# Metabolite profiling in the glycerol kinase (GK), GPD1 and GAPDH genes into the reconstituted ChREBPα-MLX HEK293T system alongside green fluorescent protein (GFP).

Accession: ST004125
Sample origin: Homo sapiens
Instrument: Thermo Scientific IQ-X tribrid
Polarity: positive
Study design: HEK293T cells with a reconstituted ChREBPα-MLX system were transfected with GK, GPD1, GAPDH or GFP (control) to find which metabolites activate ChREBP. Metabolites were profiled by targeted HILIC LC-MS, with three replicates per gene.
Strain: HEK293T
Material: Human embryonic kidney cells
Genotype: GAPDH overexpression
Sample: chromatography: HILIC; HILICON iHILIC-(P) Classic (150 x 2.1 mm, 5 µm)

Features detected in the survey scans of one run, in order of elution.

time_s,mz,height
352,106.050,1.9e5
352,172.037,1.7e5
352,191.032,1.7e5
352,164.057,1.1e5
352,294.119,7.0e4
352,158.081,6.9e4
352,216.031,6.4e4
352,342.045,5.3e4
352,96.922,4.6e4
354,204.135,4.9e5
354,276.120,2.7e5
354,184.074,2.0e5
354,338.051,1.5e5
354,147.077,1.4e5
354,340.048,1.3e5
354,133.061,1.1e5
354,336.054,9.2e4
354,167.070,9.1e4
354,180.087,8.8e4
354,232.005,8.5e4
354,165.065,6.8e4
354,182.068,6.0e4
354,324.105,5.3e4
354,393.052,4.8e4
355,158.045,6.4e5
355,190.108,2.5e5
355,118.080,2.2e5
355,432.139,1.7e5
355,272.090,1.5e5
355,205.119,1.2e5
355,172.133,9.5e4
355,204.029,9.2e4
355,257.125,7.8e4
355,279.102,7.8e4
355,444.058,7.6e4
355,88.039,7.4e4
355,714.066,7.0e4
355,215.043,6.5e4
355,712.069,5.6e4
355,391.055,5.2e4
355,352.155,4.8e4
355,315.167,4.7e4
355,318.167,4.4e4
355,554.058,4.4e4
355,100.076,4.2e4
355,388.155,4.0e4
357,394.183,6.8e5
357,144.102,6.0e5
357,420.199,3.9e5
357,177.087,2.5e5
357,84.081,1.7e5
357,497.061,1.1e5
357,406.183,9.5e4
357,212.107,7.0e4
357,458.154,6.3e4
357,448.051,5.9e4
357,287.135,5.1e4
357,191.103,5.1e4
357,279.047,5.0e4
357,154.050,5.0e4
358,158.118,4.1e5
358,234.079,2.2e5
358,295.129,1.8e5
358,196.064,1.5e5
358,284.134,1.1e5
358,73.078,8.6e4
358,80.050,8.4e4
358,301.151,8.3e4
358,317.146,7.7e4
358,162.113,7.7e4
358,721.056,6.8e4
358,248.096,6.4e4
358,331.162,6.0e4
358,356.219,6.0e4
358,96.081,5.8e4
358,384.055,5.7e4
358,288.067,5.1e4
358,504.231,4.8e4
358,234.098,4.8e4
358,117.749,4.8e4
358,503.052,4.6e4
358,168.077,4.5e4
360,182.048,6.9e5
360,238.075,6.3e5
360,239.106,4.5e5
360,118.081,4.1e5
360,219.098,1.6e5
360,122.027,1.2e5
360,232.155,1.2e5
360,160.133,1.1e5
360,220.004,9.7e4
360,143.082,8.5e4
360,118.097,8.2e4
360,157.170,4.1e4
363,715.065,6.6e5
363,717.062,4.8e5
363,601.335,1.1e5
365,203.139,5.8e5
365,154.026,5.3e5
365,229.155,4.5e5
365,241.155,4.0e5
365,194.118,3.2e5
366,116.081,6.5e5
366,247.129,1.5e5
366,118.071,1.2e5
368,70.067,4.7e5
368,138.053,3.6e5
368,142.086,1.8e5
369,284.099,2.7e5
369,261.145,2.6e5
370,322.055,5.1e5
370,83.060,4.4e5
372,266.056,6.4e5
372,123.055,4.6e5
372,268.104,4.1e5
372,219.019,3.8e5
372,218.139,3.5e5
372,103.956,2.9e5
372,131.082,2.8e5
375,146.093,4.3e5
375,499.058,3.3e5
375,130.159,2.6e5
375,230.114,2.4e5
375,268.070,2.1e5
375,444.058,2.1e5
375,660.064,1.9e5
375,658.067,1.6e5
375,166.073,1.4e5
375,189.124,1.2e5
375,417.272,1.1e5
375,112.896,1.0e5
375,241.155,1.0e5
375,605.063,8.1e4
375,172.116,7.8e4
375,556.054,7.7e4
375,442.060,6.5e4
376,124.087,6.6e5
376,144.102,5.0e5
376,133.061,4.6e5
376,234.080,3.3e5
376,143.082,3.2e5
376,147.077,2.7e5
376,707.077,2.0e5
376,159.051,1.7e5
376,184.074,1.1e5
376,141.066,1.1e5
376,393.051,9.5e4
376,171.090,7.1e4
376,142.086,6.4e4
376,109.029,6.2e4
378,203.139,5.9e5
378,278.124,5.4e5
378,203.053,4.2e5
378,97.028,3.8e5
378,244.130,3.6e5
378,116.067,3.6e5
378,99.044,3.2e5
378,168.066,2.7e5
378,163.060,1.9e5
378,259.075,1.7e5
378,186.076,1.5e5
378,234.109,1.1e5
378,391.054,9.8e4
378,100.076,8.8e4
378,172.133,8.4e4
378,109.076,6.6e4
378,174.076,6.1e4
378,101.023,5.5e4
378,115.039,4.6e4
378,123.079,4.3e4
379,152.071,4.9e5
379,203.103,3.9e5
379,260.113,1.3e5
379,293.081,9.1e4
379,302.072,5.7e4
379,143.064,4.6e4
381,157.025,1.7e5
381,88.064,8.5e4
381,153.041,6.5e4
381,105.090,5.4e4
381,232.044,5.0e4
381,124.040,5.0e4
381,285.083,4.5e4
382,338.051,3.5e5
382,786.166,2.9e5
382,155.011,1.7e5
382,336.054,1.6e5
382,342.045,1.3e5
382,274.093,1.2e5
382,202.083,7.4e4
382,243.109,4.9e4
382,273.145,4.0e4
382,325.107,3.9e4
384,179.041,6.9e5
384,177.044,6.3e5
384,244.095,5.4e5
384,130.050,4.6e5
384,204.087,4.0e5
384,235.093,3.7e5
384,340.048,3.4e5
384,285.048,3.4e5
384,497.061,3.0e5
384,220.118,2.9e5
384,163.072,2.8e5
384,552.062,2.6e5
384,554.058,2.2e5
384,287.045,1.9e5
384,448.052,1.7e5
384,716.063,1.7e5
384,121.966,1.7e5
384,127.050,1.6e5
384,144.066,1.6e5
384,222.098,1.5e5
384,873.077,1.5e5
384,875.073,1.3e5
384,177.087,1.3e5
384,239.139,1.2e5
384,148.061,1.1e5
384,872.078,9.5e4
384,167.082,8.8e4
384,181.061,8.4e4
384,123.964,8.4e4
384,451.204,8.0e4
384,273.091,7.6e4
384,158.093,7.5e4
384,158.081,6.8e4
384,245.125,6.3e4
384,252.108,6.2e4
384,317.146,5.4e4
384,389.058,5.4e4
384,145.986,4.9e4
384,234.042,4.9e4
384,162.022,4.7e4
384,171.077,4.6e4
384,79.451,4.1e4
384,339.102,4.0e4
385,289.049,6.7e5
385,220.064,6.5e5
385,254.070,5.4e5
385,173.021,4.9e5
385,204.098,3.5e5
385,298.097,2.7e5
385,410.178,2.0e5
385,98.984,1.8e5
385,259.129,1.6e5
385,267.047,1.1e5
385,153.066,1.1e5
385,187.072,9.8e4
385,245.059,8.9e4
385,185.165,8.0e4
385,84.044,7.6e4
385,122.027,6.6e4
385,96.068,4.9e4
385,188.103,4.8e4
385,250.075,4.6e4
387,119.049,6.6e5
387,230.114,4.4e5
387,176.092,3.3e5
387,269.040,3.2e5
387,186.088,2.6e5
387,183.079,2.2e5
387,152.082,1.8e5
387,189.087,1.8e5
387,190.083,1.7e5
387,171.090,1.7e5
387,270.120,1.3e5
387,332.146,1.0e5
387,202.108,8.8e4
387,288.204,8.8e4
387,228.087,8.7e4
387,156.077,7.0e4
387,287.135,6.9e4
387,448.134,6.8e4
387,258.109,6.6e4
387,352.095,6.3e4
387,200.184,4.7e4
388,275.135,3.9e5
388,217.119,2.7e5
388,364.118,6.4e4
388,212.165,5.8e4
388,101.071,4.7e4
390,148.097,6.2e5
390,126.091,1.5e5
391,250.051,4.0e5
391,88.112,3.8e5
391,182.191,3.1e5
391,266.056,2.7e5
391,161.570,2.4e5
391,344.092,2.3e5
391,218.139,2.0e5
391,279.119,1.9e5
391,208.170,1.6e5
391,247.167,1.4e5
393,323.218,6.3e5
393,219.098,5.4e5
393,264.108,4.7e5
393,102.091,4.6e5
393,231.080,2.6e5
393,233.113,2.4e5
393,162.658,2.2e5
393,283.042,2.1e5
393,316.151,2.0e5
393,161.092,1.8e5
393,92.037,1.2e5
393,261.120,1.0e5
393,76.039,9.7e4
393,111.055,7.3e4
394,224.113,3.7e5
394,201.016,2.6e5
394,162.127,2.6e5
394,162.094,1.6e5
396,320.075,5.3e5
396,205.068,3.4e5
396,234.098,2.9e5
396,330.059,2.4e5
396,290.064,1.7e5
396,293.080,1.5e5
396,168.049,1.5e5
396,265.066,1.3e5
396,117.066,1.3e5
396,129.055,6.5e4
396,195.123,6.5e4
397,134.081,6.3e5
397,196.074,3.5e5
397,233.059,3.2e5
397,101.017,1.8e5
397,221.042,1.4e5
397,411.108,1.3e5
397,487.178,1.3e5
397,373.152,9.8e4
397,472.241,8.5e4
397,220.093,7.4e4
397,284.073,6.4e4
399,332.096,4.9e5
399,264.101,3.6e5
399,349.118,2.4e5
399,403.230,9.6e4
400,146.112,4.2e5
400,160.125,1.9e5
400,447.173,1.6e5
400,666.133,4.9e4
402,116.073,4.2e5
402,281.026,4.1e5
402,147.115,4.1e5
402,116.075,3.5e5
402,116.076,2.1e5
402,101.060,1.9e5
402,204.098,1.7e5
402,161.130,1.4e5
402,165.058,9.8e4
402,207.627,9.1e4
402,145.653,8.9e4
402,476.229,8.6e4
402,146.584,8.1e4
402,375.224,7.9e4
402,290.241,5.7e4
402,169.098,5.2e4
402,167.090,4.3e4
403,211.144,4.2e5
403,277.090,4.0e5
403,83.060,3.8e5
403,163.072,1.8e5
403,233.150,1.5e5
403,272.134,1.5e5
403,255.108,1.5e5
403,306.077,1.4e5
403,260.150,1.3e5
403,167.082,1.1e5
403,202.180,1.1e5
403,187.127,1.0e5
403,323.065,9.4e4
403,250.082,9.1e4
403,212.165,8.1e4
403,123.040,7.8e4
403,115.070,6.8e4
403,357.141,6.5e4
403,493.197,6.4e4
403,101.071,6.3e4
403,200.184,5.9e4
403,123.079,5.7e4
403,178.107,5.2e4
403,582.202,4.2e4
403,398.097,4.2e4
403,265.112,4.1e4
405,131.045,2.0e5
405,332.146,4.3e4
406,213.064,5.8e5
406,332.076,2.9e5
406,397.257,2.3e5
406,130.086,2.2e5
406,197.090,1.8e5
406,150.055,1.5e5
406,129.102,1.4e5
406,269.081,1.1e5
406,207.124,9.3e4
406,119.083,9.1e4
406,84.081,8.8e4
406,234.078,8.7e4
406,82.065,5.4e4
406,365.175,4.7e4
